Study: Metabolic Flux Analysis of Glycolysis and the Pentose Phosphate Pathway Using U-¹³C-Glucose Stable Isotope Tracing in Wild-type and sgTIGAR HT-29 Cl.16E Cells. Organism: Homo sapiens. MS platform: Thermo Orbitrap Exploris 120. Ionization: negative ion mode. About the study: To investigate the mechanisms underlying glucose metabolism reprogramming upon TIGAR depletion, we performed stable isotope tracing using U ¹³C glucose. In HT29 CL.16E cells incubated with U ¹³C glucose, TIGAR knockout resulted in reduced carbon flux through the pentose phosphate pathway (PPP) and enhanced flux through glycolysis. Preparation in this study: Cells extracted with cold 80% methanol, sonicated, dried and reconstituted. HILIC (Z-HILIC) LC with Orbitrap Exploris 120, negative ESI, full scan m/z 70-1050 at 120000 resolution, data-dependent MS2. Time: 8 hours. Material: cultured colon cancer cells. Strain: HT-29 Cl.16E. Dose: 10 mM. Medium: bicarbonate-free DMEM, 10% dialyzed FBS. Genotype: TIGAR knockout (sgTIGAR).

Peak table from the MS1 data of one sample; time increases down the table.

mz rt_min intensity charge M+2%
152.9959 3.83 1.6e6 - -
590.8318 3.83 5.7e5 - -
201.0710 3.83 4.7e5 - -
916.7621 3.83 3.6e5 - -
299.0025 3.83 3.4e5 - -
312.9325 3.83 2.4e5 - -
630.9019 3.84 1.9e6 1 -
786.7861 3.84 9.7e5 1 -
490.8570 3.84 3.2e5 - -
544.9040 3.84 3.1e5 - -
258.9641 3.84 1.8e5 - -
436.9458 3.84 7.9e5 - -
730.8770 3.84 7.5e5 - -
926.8314 3.84 3.1e5 1 -
159.9923 3.84 3.0e5 - -
446.9268 3.84 2.6e5 - -
250.9728 3.84 2.5e5 - -
256.9721 3.84 2.2e5 - -
592.8305 3.84 2.0e5 - -
156.0060 3.85 4.2e5 - -
740.8582 3.85 1.9e5 - -
532.9249 3.85 1.8e6 1 -
828.8543 3.85 5.1e5 - -
337.9744 3.85 4.3e5 - -
687.8142 3.85 3.6e5 - -
159.9654 3.85 3.6e5 - -
128.0353 3.87 9.7e5 - -
964.7680 3.87 2.0e5 - -
866.7910 3.87 3.5e5 1 -
156.9875 3.87 3.2e5 - -
338.9690 3.88 6.0e5 1 -
113.0244 3.88 1.8e5 - -
142.0203 3.89 4.3e5 - -
435.9513 3.89 3.8e5 - -
118.0412 3.89 3.4e5 - -
118.0510 3.89 3.1e5 - -
712.9051 3.89 2.7e5 1 43
868.7895 3.89 2.0e5 - -
128.0354 3.89 1.0e6 - -
418.9741 3.89 6.6e5 - -
614.9280 3.89 4.1e5 1 27
516.9511 3.89 3.9e5 1 -
670.8372 3.90 4.4e5 - -
572.8602 3.90 3.1e5 1 44
201.0255 3.90 1.4e6 - -
159.9654 3.90 5.6e5 - -
768.8141 3.90 4.1e5 - -
265.0427 3.90 1.8e5 - -
320.9971 3.91 9.0e5 1 11
130.0874 3.91 6.1e5 - -
223.0200 3.91 4.6e5 - -
770.8123 3.91 2.3e5 - -
203.0231 3.91 2.1e5 - -
311.0985 3.91 1.8e5 - -
322.1354 3.91 1.8e5 - -
167.0657 3.91 5.5e5 - -
113.0244 3.91 4.1e5 - -
118.0412 3.91 6.0e5 - -
399.1508 3.91 4.3e5 1 -
161.0455 3.91 4.2e5 1 -
85.0295 3.91 3.2e5 - -
89.0429 3.91 2.8e5 - -
672.8353 3.91 2.2e5 - -
235.9737 3.92 3.2e5 - -
74.0239 3.92 2.8e5 - -
298.1297 3.92 1.8e5 - -
114.0561 3.92 4.5e5 - -
112.9856 3.92 3.8e5 - -
221.0307 3.93 1.2e6 1 -
92.0345 3.93 1.2e6 - -
89.0244 3.93 1.1e6 - -
119.0170 3.93 4.8e5 - -
209.1547 3.93 2.6e5 - -
83.0251 3.94 2.6e5 - -
752.8402 3.94 2.0e5 1 -
242.0435 3.94 5.5e5 1 -
654.8633 3.96 2.3e5 1 45
173.0568 3.96 2.3e5 - -
556.8863 3.98 1.8e5 - -
116.9725 3.99 3.0e5 - -
159.9654 3.99 5.0e5 - -
92.0345 4.01 8.5e5 - -
85.0043 4.02 4.8e5 - -
162.9399 4.02 3.0e5 - -
154.9474 4.03 3.7e5 - -
143.9915 4.03 3.6e5 - -
116.9725 4.03 3.4e5 - -
89.0244 4.03 8.1e5 - -
172.9579 4.04 2.7e5 - -
231.0025 4.05 3.6e5 1 9
228.0280 4.05 2.7e5 - -
188.0096 4.05 1.8e5 - -
215.0286 4.05 1.0e6 1 -
212.0540 4.05 6.6e5 1 -
116.9725 4.07 3.8e5 - -
305.0231 4.07 2.1e5 1 -
143.9915 4.08 4.7e5 - -
124.0074 4.08 1.8e6 - -
167.0210 4.08 5.1e5 1 -
146.9660 4.09 8.4e5 - -
126.0032 4.09 2.7e5 - -
77.0155 4.10 8.1e5 - -
224.0209 4.10 5.9e5 - -
221.9844 4.10 2.4e5 - -
194.9058 4.10 2.4e5 - -
300.0395 4.10 1.9e5 - -
220.0075 4.10 1.8e5 - -
91.0504 4.10 1.2e6 - -
79.9573 4.10 8.0e5 - -
224.9589 4.10 5.8e5 - -
114.0561 4.10 4.2e5 - -
206.0104 4.10 4.8e5 - -
215.0398 4.10 1.9e5 - -
286.0399 4.11 5.5e5 - -
282.0265 4.11 2.1e5 - -
128.0354 4.11 1.0e6 - -
288.9741 4.11 2.9e5 - -
580.9711 4.12 6.0e5 - -
112.0517 4.12 5.1e5 - -
596.9451 4.12 4.6e5 1 43
154.0623 4.12 3.5e5 - -
574.9631 4.12 3.2e5 - -
743.9417 4.12 2.6e5 - -
612.9188 4.12 1.8e5 - -
433.9745 4.12 5.9e5 - -
221.9659 4.12 3.3e5 - -
134.8947 4.13 1.2e6 - -
558.9892 4.13 6.1e5 1 29
90.0471 4.13 6.1e5 - -
537.0073 4.13 5.4e5 - -
121.0328 4.13 4.0e5 - -
229.9874 4.13 2.1e5 - -
787.0368 4.13 1.9e5 - -
755.1351 4.13 1.8e5 - -
92.0345 4.13 1.1e6 - -
521.0333 4.13 6.0e5 1 -
374.0366 4.13 4.6e5 - -
125.0045 4.13 4.5e5 - -
133.0143 4.13 3.7e5 - -
771.0630 4.13 2.6e5 - -
449.9485 4.13 2.2e5 - -
624.0661 4.13 1.9e5 - -
777.1171 4.13 1.9e5 - -
249.0220 4.14 1.9e6 1 11
125.0068 4.14 7.9e5 - -
499.0514 4.14 6.8e5 1 20
203.0866 4.14 5.9e5 - -
136.8917 4.14 4.5e5 - -
396.0185 4.14 4.4e5 - -
505.1063 4.14 3.9e5 - -
411.9926 4.14 3.8e5 - -
630.1207 4.14 3.4e5 - -
809.0182 4.14 2.2e5 - -
193.0264 4.14 2.2e5 - -
117.0194 4.14 2.1e5 - -
205.9221 4.14 2.1e5 - -
191.0198 4.14 2.0e5 - -
652.1029 4.14 1.9e5 - -
380.0916 4.14 1.9e5 - -
135.8948 4.14 1.8e5 - -
749.0805 4.14 1.8e5 - -
77.0155 4.14 1.6e6 - -
134.8947 4.14 1.6e6 - -
75.0088 4.14 7.3e5 - -
138.0400 4.14 4.7e5 - -
268.0939 4.14 2.3e5 - -
158.9391 4.14 2.3e5 - -
136.0243 4.14 2.1e5 - -
106.9809 4.14 2.0e5 - -
93.0547 4.14 1.9e5 - -
128.0354 4.14 1.0e6 - -
418.0007 4.14 5.4e5 - -
209.1547 4.14 5.0e5 1 -
116.9286 4.14 4.7e5 - -
299.0876 4.14 3.7e5 - -
543.0152 4.14 3.2e5 - -
253.1446 4.14 3.0e5 - -
446.0844 4.14 1.8e5 - -
112.0517 4.15 7.6e5 - -
293.0328 4.15 7.0e5 - -
564.9973 4.15 3.0e5 - -
440.0294 4.15 2.9e5 - -
587.0261 4.15 2.6e5 - -
119.9761 4.15 2.5e5 - -
603.0000 4.15 2.2e5 - -
287.9815 4.15 2.0e5 - -
466.1236 4.15 1.9e5 - -
197.1547 4.15 1.8e5 - -
442.1332 4.15 9.6e5 1 -
149.0455 4.15 4.6e5 - -
424.0554 4.15 3.5e5 - -
224.9590 4.15 2.7e5 - -
446.1466 4.15 2.6e5 - -
281.2486 4.15 2.2e5 - -
593.0808 4.15 2.1e5 - -
571.0520 4.15 1.8e5 - -
130.0625 4.16 1.6e6 - -
283.1137 4.16 1.3e6 1 -
364.0919 4.16 9.1e5 1 -
347.0751 4.16 6.4e5 - -
286.0400 4.16 4.6e5 - -
358.1120 4.16 4.5e5 - -
275.0540 4.16 3.9e5 - -
181.9660 4.16 3.5e5 - -
380.1140 4.16 2.2e5 - -
160.9355 4.16 2.1e5 - -
353.0952 4.16 2.0e5 - -
89.0244 4.16 1.4e6 - -
436.1769 4.16 1.3e6 - -
239.0773 4.16 1.3e6 - -
92.0345 4.16 9.9e5 - -
72.0091 4.16 8.9e5 - -
374.0941 4.16 8.7e5 - -
385.1310 4.16 7.9e5 - -
146.9660 4.16 7.5e5 - -
215.0399 4.16 7.1e5 - -
224.0209 4.16 4.4e5 - -
119.0351 4.16 3.0e5 - -
349.0721 4.16 1.8e5 - -
205.0902 4.17 1.8e6 - -
229.0807 4.17 1.5e6 - -
238.0472 4.17 1.4e6 - -
244.1020 4.17 1.3e6 - -
167.0657 4.17 9.9e5 - -
161.0456 4.17 9.2e5 - -
311.0986 4.17 8.9e5 - -
280.0836 4.17 8.3e5 - -
119.0171 4.17 7.0e5 - -
322.1355 4.17 6.7e5 - -
113.0245 4.17 4.3e5 - -
85.0043 4.17 4.1e5 - -
101.0245 4.17 3.8e5 - -
85.0295 4.17 3.0e5 - -
230.0646 4.17 2.7e5 - -
71.0139 4.17 2.4e5 - -
206.0105 4.17 1.5e6 - -
255.0566 4.17 1.4e6 - -
170.0435 4.17 5.0e5 - -
176.0096 4.17 5.0e5 - -
641.0906 4.17 2.0e5 - -
505.1003 4.18 1.6e6 - -
540.0778 4.18 1.3e6 - -
704.0838 4.18 1.1e6 - -
458.0746 4.18 1.1e6 - -
423.0973 4.18 1.0e6 - -
403.0000 4.18 7.3e5 - -
376.0715 4.18 7.0e5 - -
370.0167 4.18 6.5e5 - -
534.0226 4.18 6.4e5 - -
751.1096 4.18 6.0e5 - -
587.1035 4.18 1.7e6 - -
485.0033 4.18 1.5e6 - -
895.0179 4.18 9.5e5 - -
341.0942 4.18 3.1e5 - -
97.6722 4.19 1.6e6 - -
79.5606 4.19 1.6e6 - -
528.9846 4.19 8.6e5 - -
732.0161 4.19 6.0e5 - -
86.0089 4.19 4.4e5 - -
1020.0843 4.19 1.8e6 1 -
373.0105 4.19 1.5e6 - -
619.0194 4.19 1.4e6 - -
854.9999 4.19 1.1e6 - -
610.9880 4.19 9.7e5 - -
345.0154 4.19 7.2e5 - -
468.0454 4.19 4.3e5 - -
772.9970 4.19 1.5e6 - -
607.2000 4.19 9.0e5 - -
137.7589 4.19 4.6e5 - -
118.9695 4.20 1.2e6 - -
939.0835 4.20 7.9e5 - -
783.0253 4.20 5.6e5 - -
537.0168 4.20 1.8e6 - -
472.0370 4.20 1.4e6 - -
117.2581 4.20 6.3e5 - -
694.0773 4.20 6.2e5 - -
127.0013 4.21 1.6e6 - -
455.0135 4.21 1.2e6 - -
983.4497 4.21 5.6e5 - -
973.5290 4.21 1.4e6 - -
364.9787 4.21 1.1e6 - -
446.9818 4.22 9.4e5 - -
591.0244 4.22 8.2e5 - -
137.7590 4.22 7.0e5 - -
891.0251 4.22 1.8e6 - -
701.0225 4.22 1.6e6 - -
211.0013 4.22 1.6e6 - -
97.7837 4.22 6.8e5 - -
1015.0316 4.23 1.2e6 - -
198.9755 4.23 1.1e6 - -
783.0254 4.23 8.9e5 - -
447.0348 4.23 8.8e5 - -
96.7570 4.23 8.3e5 - -
835.3325 4.23 6.4e5 - -
106.7838 4.23 1.6e6 - -
291.0074 4.23 1.4e6 - -
88.6722 4.23 1.0e6 - -
158.2599 4.23 5.3e5 - -
932.5281 4.24 1.4e6 - -
282.9757 4.24 9.8e5 - -
552.0501 4.24 7.0e5 - -
800.0495 4.24 1.3e6 - -
390.0337 4.24 1.0e6 - -
921.0490 4.24 9.1e5 - -
76.2561 4.24 7.8e5 - -
106.8953 4.24 4.9e5 - -
964.0547 4.25 6.6e5 - -
986.0115 4.25 1.5e6 - -
634.0565 4.25 6.9e5 - -
469.0071 4.26 1.8e6 - -
70.4491 4.26 1.8e6 - -
1043.5519 4.26 1.3e6 2 -
850.0235 4.27 1.3e6 - -
308.0307 4.27 6.8e5 - -
822.0059 4.28 1.3e6 - -
387.0129 4.28 1.7e6 - -
813.0155 4.28 1.6e6 - -
1014.5307 4.28 1.6e6 - -
607.1990 4.28 8.6e5 - -
715.0059 4.28 7.7e5 - -
528.9847 4.28 6.4e5 - -
1045.0552 4.28 7.8e5 - -
591.0247 4.29 8.4e5 - -
224.0267 4.29 6.7e5 - -
551.0041 4.29 1.6e6 - -
633.0011 4.29 1.3e6 - -
964.0557 4.30 7.0e5 - -
732.0156 4.30 6.1e5 - -
446.9816 4.30 5.3e5 - -
846.0399 4.31 1.5e6 - -
272.0186 4.31 1.4e6 - -
740.0031 4.31 1.0e6 - -
928.0430 4.31 1.0e6 - -
209.0044 4.31 6.6e5 - -
141.0352 4.31 5.5e5 - -
469.0117 4.31 1.2e6 - -
657.9999 4.31 1.1e6 - -
306.0206 4.31 7.0e5 - -
145.9655 4.31 5.6e5 - -
938.0799 4.31 5.2e5 - -
305.0137 4.32 1.8e6 - -
116.9725 4.32 1.5e6 - -
551.0589 4.32 1.4e6 - -
904.0089 4.32 1.4e6 - -
633.0083 4.32 1.1e6 - -
427.0186 4.33 1.8e6 - -
492.9903 4.33 1.7e6 - -
124.0016 4.33 1.0e6 - -
575.9970 4.33 6.7e5 - -
202.0743 4.33 1.0e6 - -
944.5082 4.33 8.7e5 - -
905.0110 4.33 5.9e5 - -
305.0386 4.33 5.8e5 - -
1010.0422 4.33 3.7e5 - -
269.8643 4.33 3.1e5 - -
345.0155 4.34 1.6e6 - -
410.9872 4.34 1.6e6 - -
987.0138 4.34 5.1e5 - -
241.0928 4.34 4.9e5 - -
509.0216 4.34 1.7e6 - -
112.0517 4.34 6.4e5 - -
772.9965 4.34 5.8e5 - -
224.0267 4.34 3.6e5 - -
985.5100 4.35 7.3e5 - -
283.0285 4.35 6.8e5 - -
933.0295 4.35 6.2e5 - -
528.9850 4.35 5.2e5 - -
365.0314 4.35 5.1e5 - -
387.0428 4.35 1.1e6 - -
99.0064 4.35 5.5e5 - -
282.9757 4.35 5.0e5 - -
977.0209 4.35 4.9e5 - -
307.9976 4.36 6.2e5 - -
783.0263 4.36 3.9e5 - -
823.0074 4.36 3.2e5 - -
178.7610 4.36 2.4e5 - -
862.0037 4.36 9.8e5 - -
895.0180 4.36 9.0e5 - -
390.0006 4.36 7.5e5 - -
944.0066 4.37 1.0e6 - -
780.0012 4.37 7.5e5 - -
607.1867 4.37 3.8e5 - -
320.9970 4.37 3.6e5 - -
342.1123 4.37 3.7e5 - -
82.0035 4.37 3.2e5 - -
181.0289 4.37 2.5e5 - -
862.5056 4.38 4.5e5 - -
651.0094 4.38 2.2e5 - -
82.1115 4.38 2.1e5 - -
93.0206 4.38 2.7e5 - -
1038.4917 4.38 2.6e5 - -
73.0000 4.38 2.1e5 - -
341.1089 4.38 1.8e6 - -
1026.0098 4.38 1.1e6 1 -
141.0220 4.38 9.5e5 - -
914.9865 4.38 8.0e5 2 -
1026.5114 4.38 6.6e5 - -
423.1120 4.38 5.8e5 - -
568.0093 4.38 4.5e5 - -
447.0664 4.38 2.0e5 - -
